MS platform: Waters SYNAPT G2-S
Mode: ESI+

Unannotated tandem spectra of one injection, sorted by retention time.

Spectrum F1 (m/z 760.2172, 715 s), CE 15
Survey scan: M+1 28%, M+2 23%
147.0659/21%
149.0639/7%
207.0321/24%
208.0291/13%
208.0347/9%
221.0840/35%
222.0814/9%
223.0843/11%
266.9962/9%
268.0004/7%
277.8651/7%
281.0511/100%
282.0515/56%
283.0480/56%
299.0588/9%
326.9639/9%
326.9847/7%
327.9629/12%
341.0152/19%
341.0246/8%
342.0196/30%
343.0147/21%
344.0138/9%
355.0682/25%
356.0672/7%
357.0642/14%
415.0288/8%
415.0396/9%
416.0402/6%
417.0337/10%
429.0827/8%
430.0904/10%
431.0897/13%
504.1073/9%
505.1006/10%
760.2228/11%

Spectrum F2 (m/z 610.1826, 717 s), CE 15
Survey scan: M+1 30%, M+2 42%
147.0664/17%
149.0430/12%
207.0332/9%
218.8546/8%
221.0804/10%
221.0851/16%
222.0879/16%
242.1817/9%
244.8765/8%
250.9664/11%
265.0164/13%
266.9931/44%
266.9994/48%
270.2460/10%
281.0510/100%
282.0528/26%
285.0110/8%
310.1494/8%
311.1297/15%
326.9624/15%
339.0404/8%
355.0679/82%
355.0780/21%
356.0718/25%
357.0632/15%
357.0703/23%
382.2113/11%
400.9776/9%
400.9912/19%
401.9882/13%
431.9183/14%
463.6989/12%
474.3401/10%
506.1892/11%
509.2178/8%
560.8369/9%

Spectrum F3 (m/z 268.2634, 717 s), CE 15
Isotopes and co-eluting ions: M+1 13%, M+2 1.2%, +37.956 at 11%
120.0821/43%
121.1030/33%
135.0898/52%
140.1258/37%
146.0263/41%
149.0706/61%
153.0672/43%
158.0937/41%
165.0742/70%
177.1017/35%
180.1720/59%
180.9437/33%
181.1059/76%
181.1765/52%
183.0670/61%
201.1291/57%
206.1174/93%
208.1119/33%
209.0363/61%
210.1848/43%
224.1111/100%
227.1552/50%
227.1771/33%
252.1181/39%
252.9447/48%
253.3064/87%
254.0640/33%

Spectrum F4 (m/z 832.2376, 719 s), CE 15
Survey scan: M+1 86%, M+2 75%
147.0623/4%
147.0662/11%
149.0467/3%
207.0331/13%
221.0842/42%
222.0819/4%
223.0847/3%
266.9987/27%
267.9978/6%
268.9988/3%
281.0499/72%
282.0503/12%
283.0465/6%
283.0563/4%
299.0594/3%
324.9854/5%
326.9649/8%
328.9639/3%
341.0179/25%
342.0142/4%
342.0224/4%
343.0135/4%
355.0688/100%
356.0703/30%
357.0649/13%
357.0746/3%
358.0669/4%
400.9832/14%
401.9875/7%
415.0376/7%
416.0320/4%
429.0784/3%
429.0921/4%
430.0909/2%
503.1056/6%
832.2349/14%

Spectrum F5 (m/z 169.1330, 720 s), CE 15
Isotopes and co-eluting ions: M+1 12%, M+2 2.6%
120.0884/62%
122.0593/79%
127.0486/79%
140.1113/100%

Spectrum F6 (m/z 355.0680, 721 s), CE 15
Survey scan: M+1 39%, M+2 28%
112.0927/11%
122.0620/15%
135.0552/19%
135.0814/11%
156.0800/12%
176.8734/16%
178.0982/10%
180.1348/20%
180.8905/9%
196.8686/14%
207.0326/8%
213.1164/11%
222.9373/13%
224.8001/12%
226.0952/11%
236.1442/14%
236.2668/10%
240.0612/8%
250.9636/64%
250.9707/22%
251.9652/23%
252.9669/10%
266.2927/8%
266.9964/100%
267.0032/41%
267.9967/23%
268.9942/23%
269.0099/12%
270.0003/10%
296.2927/10%
321.0652/9%
321.2061/9%
324.9871/16%
326.9975/13%
339.1789/8%
339.2380/8%

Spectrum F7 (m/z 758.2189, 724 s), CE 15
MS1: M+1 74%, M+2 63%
147.0657/21%
149.0453/9%
207.0315/22%
208.0322/3%
221.0851/29%
222.0849/4%
223.0820/5%
265.0188/6%
266.9985/7%
281.0509/100%
282.0506/22%
283.0486/13%
295.1023/4%
299.0554/3%
299.0654/5%
324.9876/5%
325.9881/3%
326.9661/14%
327.9634/3%
328.9660/3%
341.0175/47%
342.0174/15%
343.0178/4%
355.0687/23%
356.0708/7%
415.0362/19%
416.0407/5%
417.0331/3%
429.0869/17%
430.0866/7%
431.0823/4%
503.1042/12%
504.1019/4%
504.1170/5%
505.1035/3%
758.2192/20%

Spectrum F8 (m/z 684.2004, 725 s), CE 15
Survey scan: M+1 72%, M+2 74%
147.0648/9%
149.0453/9%
149.0667/3%
207.0340/24%
208.0324/5%
221.0841/44%
222.0867/5%
223.0630/3%
225.0418/6%
250.9669/3%
266.9938/5%
267.0005/8%
281.0503/25%
282.0463/4%
285.0098/7%
297.1070/3%
324.9857/11%
325.9882/5%
326.9692/6%
341.0165/100%
342.0190/32%
343.0082/7%
343.0197/12%
355.0702/33%
356.0680/10%
357.0639/9%
359.0219/4%
359.0300/7%
400.9825/11%
401.9792/3%
429.0881/50%
430.0919/17%
431.0841/11%
432.0939/3%
684.1938/4%
684.2068/8%

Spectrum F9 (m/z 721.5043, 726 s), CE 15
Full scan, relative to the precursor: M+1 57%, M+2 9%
128.9530/48%
133.0882/45%
142.0792/33%
144.9263/47%
150.1335/40%
165.0680/41%
180.0634/28%
198.0596/31%
226.0824/52%
239.1377/43%
256.2315/51%
270.1769/29%
281.0432/36%
292.7926/47%
318.8211/40%
382.2165/29%
391.1924/41%
414.2827/100%
484.1713/33%
507.3288/44%
531.5990/47%
534.2302/39%
551.2383/29%
570.6405/43%
611.1134/57%
618.3228/29%
657.9320/65%
669.8289/29%
679.6296/49%
692.5624/29%
694.4583/51%
696.4789/64%
698.3329/48%
702.5809/29%
703.8512/29%
721.5138/56%

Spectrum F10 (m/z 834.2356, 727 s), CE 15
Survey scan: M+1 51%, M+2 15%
134.8885/7%
147.0657/28%
149.0466/7%
207.0317/33%
221.0844/62%
222.0844/16%
223.0836/23%
266.9985/46%
268.0009/15%
281.0500/78%
282.0498/48%
283.0486/38%
285.0526/6%
326.9654/7%
327.9637/12%
328.9650/6%
341.0172/40%
342.0178/14%
343.0094/9%
343.0172/13%
355.0695/100%
356.0638/25%
356.0741/54%
357.0661/46%
358.0638/13%
400.9810/6%
401.9849/10%
403.9782/6%
416.0342/9%
417.0321/7%
432.0893/6%
525.1507/8%
580.8111/6%
744.0251/8%
834.2237/14%
834.2381/18%

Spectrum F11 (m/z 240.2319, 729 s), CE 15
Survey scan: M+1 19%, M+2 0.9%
103.0312/41%
109.0980/39%
110.1078/28%
122.0369/41%
125.0700/28%
126.0939/61%
133.1011/44%
139.1212/39%
150.0800/41%
160.0747/66%
163.0816/30%
166.0514/64%
174.0778/23%
176.0835/47%
177.1222/44%
178.9652/33%
183.0807/23%
184.1449/38%
184.9229/33%
188.0806/66%
191.0082/23%
192.9856/55%
194.1534/30%
202.1218/27%
210.0954/31%
240.2345/100%

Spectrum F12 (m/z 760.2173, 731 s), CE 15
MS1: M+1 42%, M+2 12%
147.0658/38%
148.0665/20%
149.0444/8%
207.0332/26%
221.0841/40%
222.0822/16%
223.0806/8%
225.0446/6%
267.0017/12%
268.0002/15%
268.9975/7%
281.0507/100%
282.0518/66%
283.0482/63%
284.0482/11%
326.9650/14%
327.9678/12%
328.9598/14%
341.0171/38%
342.0179/21%
343.0141/29%
355.0722/21%
356.0697/7%
357.0681/10%
401.9786/6%
415.0322/18%
416.0357/10%
417.0385/7%
417.6649/6%
418.0301/7%
430.0885/11%
431.0816/10%
503.0976/6%
504.1005/10%
627.6505/6%
760.2148/20%

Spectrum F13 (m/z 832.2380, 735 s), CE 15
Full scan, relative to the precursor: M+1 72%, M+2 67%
147.0653/18%
148.0661/3%
149.0435/4%
149.0482/3%
207.0323/15%
208.0313/5%
221.0850/53%
222.0855/14%
223.0823/3%
266.9975/33%
267.9977/7%
268.9969/3%
281.0503/82%
282.0526/14%
283.0500/6%
326.9664/6%
327.9641/4%
341.0176/36%
342.0179/9%
342.0256/3%
343.0086/3%
343.0177/4%
355.0694/100%
356.0692/41%
357.0671/14%
400.9823/12%
401.9835/4%
415.0361/14%
417.0358/3%
429.0893/5%
430.0891/4%
503.1069/4%
504.1065/5%
704.5877/3%
718.7043/3%
832.2403/18%

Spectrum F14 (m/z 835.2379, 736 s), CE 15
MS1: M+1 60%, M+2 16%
147.0661/23%
207.0315/35%
207.0375/13%
208.0318/12%
221.0841/74%
222.0864/27%
223.0823/27%
240.0466/12%
266.9969/38%
267.9993/28%
268.9822/14%
268.9948/12%
281.0518/100%
282.0479/29%
282.0545/25%
283.0474/33%
283.0546/16%
284.0502/13%
305.2864/13%
326.9620/15%
327.9602/11%
341.0141/19%
342.0158/27%
343.0121/24%
343.0200/11%
355.0690/98%
356.0639/34%
356.0726/52%
357.0660/95%
358.0709/17%
359.0655/12%
417.0377/11%
431.0816/11%
722.5952/13%
824.3163/15%
835.2436/17%

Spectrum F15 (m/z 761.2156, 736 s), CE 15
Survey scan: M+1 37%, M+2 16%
110.0987/8%
147.0637/26%
148.0653/8%
207.0321/12%
208.0327/6%
209.0270/9%
221.0848/25%
222.0865/11%
223.0849/6%
266.9992/13%
267.0168/7%
281.0490/100%
282.0491/16%
282.0542/12%
283.0478/63%
284.0436/19%
299.0605/9%
319.1921/8%
326.9622/13%
327.9677/9%
328.9669/8%
341.0162/17%
342.0202/14%
343.0136/25%
343.2235/7%
344.0152/15%
355.0725/18%
356.0737/15%
357.0619/10%
416.0358/15%
417.0420/9%
430.0847/7%
431.0851/21%
503.0995/7%
505.0996/14%
761.2110/7%

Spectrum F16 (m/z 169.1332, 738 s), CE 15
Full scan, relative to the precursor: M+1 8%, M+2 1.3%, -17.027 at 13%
101.0357/78%
101.0882/54%
126.1274/78%
129.0646/100%
135.0923/71%
135.8708/34%
154.1219/80%

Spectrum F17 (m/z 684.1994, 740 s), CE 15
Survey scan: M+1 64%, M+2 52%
147.0662/32%
149.0442/11%
150.0454/3%
207.0328/31%
208.0356/8%
209.0301/3%
209.0349/8%
221.0837/32%
222.0881/7%
223.0819/8%
225.0416/5%
250.9706/3%
255.1562/3%
266.9982/19%
268.9975/10%
281.0505/18%
282.0523/16%
295.1035/3%
324.9852/8%
325.9820/6%
341.0177/100%
342.0168/34%
343.0150/16%
343.0259/3%
355.0677/26%
356.0692/11%
357.0642/6%
400.9823/14%
401.9885/5%
402.9779/3%
429.0812/17%
429.0913/17%
430.0816/5%
430.0932/4%
431.0863/6%
684.2043/6%

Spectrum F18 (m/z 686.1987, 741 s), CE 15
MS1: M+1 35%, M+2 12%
147.0663/13%
150.0447/7%
207.0283/16%
208.0287/11%
209.0306/19%
221.0799/11%
221.0872/14%
222.0846/20%
223.0822/9%
267.0002/18%
267.9960/12%
268.9944/13%
282.0473/8%
324.9854/10%
325.9933/6%
341.0177/100%
342.0173/20%
343.0175/35%
344.0163/14%
355.0699/19%
356.0737/15%
357.0639/9%
357.0746/13%
372.0963/6%
401.9813/13%
402.9701/6%
402.9873/9%
429.0826/7%
429.0898/10%
430.0818/15%
430.0923/12%
431.0875/42%
432.0955/7%
616.2483/9%
671.4986/9%
686.1928/7%

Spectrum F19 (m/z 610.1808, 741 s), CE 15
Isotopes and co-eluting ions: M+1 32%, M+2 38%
122.0652/16%
140.0705/9%
147.0658/24%
149.0437/19%
151.0643/7%
181.1371/7%
221.0875/36%
222.0875/8%
231.0452/8%
266.9990/100%
267.9949/33%
268.9996/15%
270.2094/10%
281.0502/52%
282.0487/19%
282.0591/13%
284.2693/10%
326.9653/15%
355.0629/45%
355.0732/78%
355.7802/7%
356.0546/8%
356.0683/20%
356.0783/12%
357.0619/13%
357.0727/29%
358.0709/9%
396.1850/13%
400.9804/26%
400.9894/7%
402.9815/14%
403.9757/8%
418.2458/11%
473.3373/12%
524.4550/10%
569.2631/12%

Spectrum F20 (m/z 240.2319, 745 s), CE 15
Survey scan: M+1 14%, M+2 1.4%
107.0630/49%
120.0804/43%
147.0802/49%
148.0765/61%
149.0989/78%
150.0702/51%
150.0935/59%
157.1027/78%
158.0962/39%
158.1542/57%
161.0579/39%
168.1208/43%
169.0643/37%
169.0956/41%
172.1171/45%
173.9673/29%
182.9072/47%
182.9191/69%
192.9806/31%
194.9812/31%
195.1131/55%
200.0951/33%
205.0987/37%
205.9338/73%
209.0468/35%
223.1447/39%
240.2329/100%

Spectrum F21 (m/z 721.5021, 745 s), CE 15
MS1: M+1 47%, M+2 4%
112.0889/54%
117.0670/58%
136.0594/50%
159.1171/54%
171.9194/52%
191.0848/73%
195.1448/67%
240.1290/69%
245.1216/50%
282.1843/63%
303.1729/52%
332.0849/100%
337.1623/83%
391.1143/56%
404.1962/52%
405.1333/71%
423.2268/54%
428.7155/100%
434.0628/62%
439.8141/63%
444.2678/79%
447.2381/52%
449.9407/52%
483.2975/60%
483.3617/58%
496.3955/88%
554.7070/75%
567.0859/75%
587.2887/50%
624.3237/79%
652.2130/54%
668.7711/87%
675.3320/90%
687.9423/58%
694.4576/50%
695.2277/73%

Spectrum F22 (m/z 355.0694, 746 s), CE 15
113.9756/33%
134.0427/20%
143.0740/24%
151.1232/17%
152.1325/20%
157.0891/21%
177.1252/20%
178.1445/20%
178.9656/26%
180.9588/17%
183.0994/17%
192.9795/19%
199.1464/20%
206.9936/20%
208.0440/27%
250.9692/37%
251.9693/37%
254.1250/17%
266.9964/31%
267.0043/44%
268.9762/20%
272.1366/25%
272.2005/24%
278.8892/20%
279.1445/21%
285.0068/43%
310.2994/24%
310.9757/34%
313.3582/37%
324.9842/17%
336.3345/18%
340.1878/21%
341.0203/100%
342.2943/36%
342.9602/20%
355.0692/24%

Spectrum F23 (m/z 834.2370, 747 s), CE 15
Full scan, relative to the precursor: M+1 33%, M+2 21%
147.0659/19%
148.0660/11%
149.0437/6%
149.0473/5%
149.0613/6%
159.9159/5%
207.0315/17%
208.0284/5%
221.0841/48%
222.0850/13%
223.0801/13%
223.0848/8%
266.9985/33%
267.9962/6%
268.0083/5%
281.0512/68%
282.0519/52%
283.0390/5%
283.0480/19%
326.9690/7%
339.0389/5%
341.0171/26%
342.0198/15%
343.0094/5%
355.0691/100%
356.0681/62%
357.0671/50%
358.0666/6%
400.9867/8%
402.9821/14%
415.0409/8%
416.0491/5%
417.0323/10%
429.0861/8%
465.1782/5%
834.2414/20%

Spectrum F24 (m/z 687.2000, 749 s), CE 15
147.0640/47%
148.0655/43%
149.0403/24%
149.0466/27%
207.0294/19%
207.0362/65%
208.0348/61%
209.0297/22%
221.0862/64%
222.0831/32%
222.9357/19%
223.0858/19%
268.0047/21%
270.0027/26%
283.0470/30%
288.9768/26%
326.9886/49%
341.0143/65%
342.0072/49%
342.0201/54%
343.0111/28%
343.0208/100%
344.0152/57%
345.0117/45%
355.0677/23%
355.7990/21%
356.0674/84%
357.0658/73%
366.7142/22%
431.0830/60%
432.0773/21%
495.4406/19%
559.8862/24%
628.2857/19%
659.2087/26%
681.3780/28%

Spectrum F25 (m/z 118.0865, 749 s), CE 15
102.0920/94%
102.5040/47%
118.0881/100%

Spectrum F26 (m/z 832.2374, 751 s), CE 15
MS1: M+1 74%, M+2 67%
147.0651/17%
148.0689/3%
149.0437/5%
207.0317/18%
208.0293/4%
221.0833/39%
222.0818/4%
222.0888/5%
223.0813/6%
266.9978/26%
267.9924/4%
268.0034/7%
268.9982/4%
281.0505/78%
282.0496/13%
283.0481/8%
299.0597/4%
324.9850/4%
326.9632/11%
341.0171/34%
342.0186/5%
343.0148/8%
355.0690/100%
356.0687/41%
357.0657/21%
358.0719/4%
400.9826/12%
401.9803/4%
415.0397/13%
416.0335/5%
429.0873/10%
430.0835/5%
460.9496/3%
503.1027/4%
541.7379/3%
832.2332/18%

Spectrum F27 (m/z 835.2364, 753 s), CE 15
147.0678/18%
202.1703/9%
207.0335/18%
209.0306/11%
221.0808/15%
221.0876/25%
222.0841/11%
266.9974/15%
267.0027/15%
267.9995/11%
268.9982/18%
270.0016/9%
281.0493/58%
282.0481/38%
283.0501/48%
284.0516/9%
285.0188/12%
326.9619/10%
341.0166/30%
341.0293/11%
342.0164/12%
343.0197/29%
355.0696/61%
356.0684/84%
357.0678/100%
358.0685/21%
371.0861/9%
415.0319/9%
417.0387/11%
418.0328/14%
429.0894/12%
431.0807/10%
505.1031/14%
817.3258/12%
830.7543/9%
835.2404/28%

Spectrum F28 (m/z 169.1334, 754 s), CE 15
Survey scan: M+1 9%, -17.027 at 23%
100.1142/100%
106.0659/55%
110.0619/35%
116.0146/88%
122.9580/40%
140.0595/90%
145.1020/48%
152.1076/50%
153.9115/100%
169.1341/45%

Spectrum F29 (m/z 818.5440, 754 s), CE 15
130.1003/100%
135.1127/40%
155.0832/43%
178.8760/40%
180.0838/40%
183.1496/43%
201.1109/55%
212.1093/48%
213.0502/40%
227.2012/45%
237.0871/75%
267.1286/75%
312.0490/58%
336.1643/51%
337.2732/40%
364.2100/57%
366.2132/43%
408.1600/48%
424.1979/43%
429.0878/43%
464.7242/51%
464.9435/55%
512.2107/48%
547.4605/46%
552.6489/38%
560.3210/48%
576.1720/45%
584.8415/58%
630.9292/45%
632.4781/38%
669.3989/55%
670.3096/63%
755.6664/78%
765.7801/88%
783.4688/45%
801.7119/43%

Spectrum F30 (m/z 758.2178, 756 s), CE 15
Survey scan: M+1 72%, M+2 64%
147.0656/24%
149.0433/5%
149.0478/3%
207.0315/13%
208.0323/4%
221.0833/24%
222.0814/3%
225.0430/4%
266.9981/17%
268.0033/4%
281.0508/100%
282.0508/22%
283.0482/11%
324.9863/3%
326.9627/9%
341.0172/39%
342.0107/3%
342.0187/11%
343.0140/6%
355.0685/15%
356.0699/3%
357.0656/5%
359.0232/4%
400.9833/5%
415.0344/5%
415.0425/5%
416.0346/4%
417.0319/4%
429.0850/18%
430.0890/6%
503.1013/8%
503.1150/4%
504.1099/6%
505.1025/5%
505.1155/4%
758.2142/8%
